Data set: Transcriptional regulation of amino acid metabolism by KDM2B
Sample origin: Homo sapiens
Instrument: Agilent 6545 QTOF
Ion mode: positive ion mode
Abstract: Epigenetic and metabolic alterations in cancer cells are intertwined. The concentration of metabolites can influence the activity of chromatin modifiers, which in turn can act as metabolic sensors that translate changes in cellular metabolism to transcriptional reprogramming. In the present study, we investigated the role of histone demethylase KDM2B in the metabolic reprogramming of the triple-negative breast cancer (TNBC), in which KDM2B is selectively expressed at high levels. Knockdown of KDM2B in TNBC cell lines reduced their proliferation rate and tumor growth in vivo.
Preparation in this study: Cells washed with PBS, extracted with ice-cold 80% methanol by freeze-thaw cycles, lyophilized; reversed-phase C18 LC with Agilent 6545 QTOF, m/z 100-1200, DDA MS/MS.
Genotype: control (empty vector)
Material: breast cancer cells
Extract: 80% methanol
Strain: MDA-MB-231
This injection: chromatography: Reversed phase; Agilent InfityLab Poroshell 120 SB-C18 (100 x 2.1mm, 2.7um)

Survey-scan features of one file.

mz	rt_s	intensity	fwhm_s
231.170	316	3.8e5	8
86.060	317	2.7e5	98
506.804	318	2.3e5	6
338.204	319	5.1e5	5
229.118	319	2.5e5	4
264.143	319	2.3e5	42
237.123	321	7.2e5	3
234.079	321	2.6e5	4
347.191	321	3.0e5	4
274.175	321	2.5e5	4
190.053	322	3.1e5	6
237.127	324	1.3e6	3
136.061	324	1.0e6	5
324.093	324	9.8e5	4
338.108	324	4.4e5	4
323.096	324	2.5e5	4
356.119	324	1.6e5	4
270.168	324	2.0e5	6
296.081	326	1.0e6	6
109.101	326	1.9e5	21
281.113	326	6.5e5	4
267.133	326	5.8e5	4
307.131	326	3.6e5	8
177.980	326	2.4e5	79
413.202	327	2.4e5	8
310.149	327	2.0e5	4
152.128	328	5.6e5	4
180.159	328	4.1e5	4
383.149	328	2.8e5	4
192.065	329	6.0e5	4
293.116	329	4.0e5	4
235.169	330	1.6e5	21
277.118	331	2.6e5	4
253.127	331	1.7e5	4
270.154	332	4.2e5	4
367.149	332	1.7e5	4
298.185	332	1.7e5	3
229.154	333	1.8e5	13
284.206	333	4.3e5	4
1093.941	333	1.8e5	2
1094.192	334	2.8e5	4
875.757	334	1.7e5	4
875.555	334	1.6e5	3
160.042	338	1.0e6	4
377.185	338	9.3e5	4
178.053	338	4.3e5	3
195.080	338	1.7e5	3
393.180	338	7.4e5	4
261.144	340	1.4e6	4
258.662	341	1.2e6	8
181.028	341	1.7e5	59
279.136	343	8.0e5	4
293.153	343	1.8e5	4
125.039	343	2.2e5	323
216.195	343	1.6e5	77
527.180	346	8.3e5	4
264.093	346	6.1e5	4
232.154	346	2.2e5	36
216.122	348	1.6e5	6
247.074	350	8.8e5	5
420.701	350	1.8e5	4
421.254	351	1.7e5	4
190.107	352	3.0e5	9
158.096	352	1.8e5	6
130.159	353	8.8e5	6
129.091	353	6.2e5	6
160.133	353	6.0e5	5
120.081	353	5.1e5	4
162.990	353	2.9e5	395
264.143	353	2.3e5	6
147.101	353	2.0e5	5
302.159	355	2.0e5	40
103.131	355	1.8e5	33
277.118	355	2.5e5	4
345.110	355	1.5e5	4
333.155	356	2.6e5	4
167.106	356	1.7e5	29
246.169	357	6.1e5	5
158.154	357	2.0e5	9
527.180	358	1.1e6	5
264.093	358	8.4e5	4
238.074	359	2.4e5	4
252.089	359	1.8e5	5
143.106	360	2.1e5	29
105.034	361	7.1e5	4
225.123	361	3.2e5	5
601.335	361	2.7e5	6
457.252	362	2.2e5	5
172.032	362	1.7e5	148
217.096	363	3.3e5	4
216.195	363	1.6e5	25
109.065	363	1.6e5	28
247.074	365	4.4e5	6
103.087	365	3.1e5	17
292.174	365	2.5e5	73
264.143	365	2.2e5	14
168.980	365	2.1e5	244
187.971	365	1.5e5	151
248.033	366	1.7e5	5
354.175	369	2.2e5	4
167.106	370	2.0e5	11
152.070	370	1.6e5	450
136.989	371	1.2e6	346
185.974	371	4.6e5	210
424.170	371	3.9e5	4
104.964	371	3.7e5	76
194.007	371	3.6e5	105
533.779	371	3.2e5	4
172.006	371	3.0e5	3
191.971	371	1.9e5	167
155.070	371	1.5e5	4
254.102	372	5.5e5	5
166.985	372	5.3e5	279
149.997	372	1.9e5	287
184.985	372	1.6e5	135
213.112	372	1.5e5	45
252.123	373	2.8e5	4
90.092	373	2.0e5	504
260.148	374	2.7e5	58
158.154	374	1.9e5	24
83.086	374	1.7e5	5
307.132	375	1.6e5	5
221.577	376	2.3e5	4
314.180	377	3.8e5	5
283.175	377	5.1e5	6
295.129	377	4.3e5	4
328.232	377	2.3e5	6
329.149	377	1.8e5	4
653.306	378	1.1e6	4
194.117	379	4.6e5	106
304.175	379	3.8e5	26
205.987	379	2.4e5	233
230.138	379	1.9e5	18
185.080	379	1.8e5	13
235.180	379	3.8e5	38
256.114	383	4.7e5	4
349.194	383	3.8e5	5
321.202	383	2.9e5	4
348.198	383	2.0e5	6
304.191	384	1.3e6	4
259.133	384	9.0e5	4
104.071	384	5.6e5	4
202.107	384	5.1e5	5
216.122	384	4.3e5	4
333.049	384	2.7e5	4
158.012	384	1.7e5	4
318.085	384	1.6e5	3
198.112	384	1.6e5	4
479.179	384	1.6e5	4
786.165	385	3.5e5	7
172.032	385	1.8e5	163
409.208	388	7.7e5	4
133.079	390	1.3e6	266
91.039	390	2.8e5	84
701.334	391	3.7e5	4
136.062	391	2.5e5	35
341.116	391	4.8e5	4
118.086	391	4.2e5	474
260.148	391	3.2e5	33
364.702	392	7.8e5	6
252.123	394	4.8e5	4
378.132	394	1.5e5	5
304.175	396	5.4e5	44
307.132	396	1.7e5	5
251.665	398	5.7e5	4
332.206	398	4.8e5	29
502.322	398	2.2e5	4
235.180	399	4.8e5	18
392.180	399	4.2e5	4
190.053	399	3.3e5	4
311.126	399	3.7e5	4
632.797	401	1.6e5	4
276.144	403	3.2e5	26
149.117	403	2.8e5	4
442.592	404	8.8e5	4
287.080	404	8.6e5	19
301.187	404	5.9e5	4
332.137	404	4.1e5	6
663.386	404	2.8e5	4
190.107	404	1.1e6	4
144.102	404	2.3e5	4
415.229	405	1.9e5	4
290.159	406	1.1e6	29
169.085	406	4.3e5	162
109.065	406	2.1e5	43
333.164	408	2.0e5	4
153.091	408	2.8e5	181
220.117	409	9.3e5	9
111.081	409	3.8e5	57
188.128	409	2.6e5	47
216.159	409	2.4e5	36
311.127	411	3.6e5	4
529.296	411	1.6e5	4
245.185	412	7.8e5	4
307.132	412	2.3e5	4
457.111	413	4.6e5	5
327.201	413	4.3e5	7
372.259	413	2.4e5	7
358.206	414	4.4e5	6
332.206	414	3.8e5	12
262.164	417	5.7e5	67
276.180	418	3.7e5	34
243.133	418	3.5e5	3
194.174	418	1.1e6	5
166.143	418	7.0e5	6
248.148	418	3.6e5	127
333.164	418	1.8e5	4
328.142	418	1.8e5	4
219.112	419	1.3e6	4
202.086	419	3.5e5	4
180.080	419	2.9e5	23
131.107	419	2.8e5	6
95.086	420	5.0e5	11
799.663	422	2.5e5	6
640.134	422	1.7e5	6
799.412	423	2.1e5	6
232.154	423	3.5e5	44
639.933	424	1.8e5	6
192.101	425	3.8e5	24
320.169	426	2.1e5	9
472.276	428	1.5e5	4
149.117	428	1.0e6	6
166.143	428	3.0e5	3
350.083	428	1.9e5	8
766.853	429	4.1e5	4
158.154	429	1.9e5	19
765.843	429	1.8e5	4
345.110	430	3.3e5	5
302.207	430	2.3e5	3
240.086	430	2.2e5	25
307.132	431	6.1e5	8
138.091	431	2.1e5	41
301.187	432	3.5e5	4
145.122	433	2.1e5	6
306.190	433	5.8e5	45
366.165	433	3.6e5	4
278.159	433	3.2e5	54
457.265	433	2.7e5	5
200.200	433	2.0e5	82
210.134	433	1.7e5	4
166.086	433	1.6e5	21
380.184	433	1.5e5	4
459.254	435	2.6e5	4
254.102	436	4.0e5	5
257.114	437	5.4e5	4
243.133	437	5.3e5	5
367.149	440	1.8e5	4
587.234	440	3.7e5	4
320.206	440	1.7e5	9
341.116	442	2.5e5	5
316.175	442	2.0e5	42
307.132	443	5.9e5	4
294.191	445	6.6e5	75
371.227	445	5.1e5	5
402.233	445	4.9e5	5
416.284	445	3.4e5	5
432.259	445	2.2e5	5
279.169	446	1.5e5	4
133.101	448	1.2e6	21
376.233	449	6.6e5	12
377.145	449	3.5e5	4
348.201	450	5.0e5	15
685.711	450	2.6e5	4
197.006	450	1.7e5	20
176.143	450	1.7e5	33
256.036	451	1.8e5	4
272.149	452	3.1e5	35
158.154	452	1.9e5	6
246.133	452	1.8e5	18
300.180	452	2.6e5	52
149.117	453	9.2e5	5
341.116	454	2.5e5	5
924.676	454	2.1e5	4
924.476	454	1.8e5	4
924.877	454	1.6e5	5
158.012	454	3.3e5	57
679.066	455	7.5e5	6
594.432	455	3.5e5	4
594.183	455	2.9e5	6
244.154	455	1.9e5	57
950.090	456	1.3e6	6
950.688	456	1.1e6	6
950.889	456	8.7e5	4
679.209	456	6.5e5	6
679.351	456	6.2e5	4
678.923	456	5.9e5	4
949.888	456	5.7e5	7
1187.609	456	5.2e5	4
791.742	456	4.6e5	6
594.309	456	4.1e5	4
1188.109	456	3.4e5	5
679.494	456	3.2e5	6
594.560	456	2.9e5	6
993.506	456	2.2e5	6
1187.110	456	1.8e5	4
679.637	456	1.8e5	6
993.706	456	1.7e5	5
594.058	456	1.5e5	6
792.076	457	1.2e6	5
791.907	457	1.2e6	6
792.409	457	8.3e5	6
1187.362	457	5.0e5	4
795.077	457	4.3e5	10
678.780	457	3.2e5	6
954.291	457	2.1e5	8
953.892	457	5.9e5	13
261.036	459	1.6e5	5
158.096	459	7.6e5	14
128.107	459	5.8e5	57
112.112	459	2.2e5	13
279.169	459	2.1e5	4
353.116	459	2.1e5	5
177.085	459	1.8e5	6
117.102	460	7.4e5	41
782.865	460	2.3e5	4
985.500	460	1.5e5	3
794.242	461	1.3e6	4
681.068	461	1.3e6	4
794.747	461	1.1e6	5
681.211	461	1.1e6	5
680.925	461	9.8e5	4
953.690	461	9.7e5	11
681.355	461	7.9e5	4
952.692	461	7.3e5	5
596.185	461	6.1e5	4
794.078	461	5.8e5	4
1191.116	461	5.1e5	4
1190.863	461	4.5e5	4
681.497	461	4.4e5	6
596.061	461	4.2e5	6
595.934	461	4.2e5	4
596.310	461	4.2e5	4
680.781	461	3.9e5	5
1191.613	461	3.2e5	6
681.641	461	2.7e5	5
595.809	461	2.0e5	5
1190.609	461	1.6e5	4
116.071	462	1.1e6	266
956.489	462	7.6e5	6
260.185	462	6.0e5	5
136.021	462	4.5e5	29
683.497	462	4.0e5	4
683.638	462	2.9e5	5
598.061	462	2.5e5	5
503.281	462	2.5e5	4
955.890	462	2.4e5	6
959.294	462	1.9e5	5
283.263	462	1.9e5	141
598.186	462	1.8e5	5
796.742	462	1.8e5	5
683.782	462	1.8e5	4
372.222	462	1.8e5	4
956.293	462	7.9e5	5
956.090	462	7.4e5	5
797.079	462	5.9e5	5
956.693	462	5.6e5	6
288.180	462	5.3e5	35
796.908	462	4.4e5	5
797.410	462	4.0e5	5
956.891	462	3.4e5	6
683.354	462	3.3e5	5
316.211	462	3.1e5	13
959.095	462	2.5e5	5
127.039	462	2.4e5	76
683.210	462	2.3e5	5
958.893	462	1.8e5	5
166.086	462	1.6e5	45
959.495	462	1.6e5	5
598.311	462	1.5e5	6
176.093	463	2.4e5	16
257.185	464	1.8e5	11
478.389	464	1.7e5	35
341.116	465	5.2e5	5
294.919	465	3.3e5	326
97.065	465	2.8e5	241
493.195	465	1.6e5	4
613.314	465	1.6e5	4
980.297	465	1.5e5	6
647.055	466	1.3e6	5
908.072	466	6.5e5	8
908.270	466	6.0e5	4
907.871	466	5.6e5	8
756.895	466	5.3e5	7
649.054	466	5.2e5	6
756.728	466	4.9e5	6
648.911	466	4.6e5	6
567.798	466	4.4e5	8
648.768	466	4.1e5	8
908.472	466	3.7e5	8
1134.590	466	3.6e5	4
1134.837	466	3.2e5	8
757.227	466	2.7e5	6
91.039	466	2.7e5	266
649.340	466	2.6e5	6
86.060	466	2.6e5	315
503.042	466	2.4e5	4
908.672	466	2.4e5	8
648.624	466	2.2e5	7
817.249	466	1.9e5	5
567.672	466	1.9e5	9
